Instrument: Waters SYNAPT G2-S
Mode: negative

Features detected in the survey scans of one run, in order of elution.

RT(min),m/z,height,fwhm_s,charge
5.53,323.0774,1.1e5,14,-
5.56,267.0887,4.0e5,17,-
5.59,554.1434,5.8e5,9,-
5.59,547.1376,5.0e5,23,-
5.59,651.1073,4.8e5,9,-
5.59,264.0871,4.6e5,27,-
5.59,710.1246,4.0e5,7,-
5.59,339.0723,1.4e5,11,-
5.59,334.1274,8.1e4,17,-
5.64,130.0864,5.3e5,9,-
5.64,159.0654,4.4e5,9,-
5.64,195.0501,1.7e5,11,-
5.67,361.1463,5.3e5,31,-
5.67,531.1136,4.4e5,19,-
5.67,601.0815,3.3e5,13,-
5.67,307.1343,3.1e5,12,-
5.67,246.9906,2.7e5,17,-
5.67,185.0267,1.3e5,32,-
5.67,199.0960,1.2e5,23,-
5.67,654.1825,1.0e5,17,-
5.71,367.2092,4.2e5,19,-
5.71,365.1927,3.6e5,10,-
5.71,221.0480,2.3e5,13,-
5.71,541.1121,1.9e5,8,-
5.74,539.2020,2.5e5,13,-
5.74,204.0677,2.4e5,17,-
5.74,616.1045,1.7e5,21,-
5.74,234.0800,1.4e5,13,-
5.77,167.0371,5.7e5,16,-
5.77,357.0587,4.8e5,15,-
5.77,261.0410,2.6e5,17,-
5.77,519.1046,2.2e5,12,-
5.77,330.0622,1.8e5,10,-
5.81,321.1541,5.0e5,8,-
5.81,337.1332,4.8e5,15,-
5.81,441.1729,4.0e5,21,-
5.81,381.0600,3.8e5,16,-
5.81,233.0821,3.8e5,10,-
5.81,323.0798,3.1e5,12,-
5.81,306.0997,3.1e5,10,-
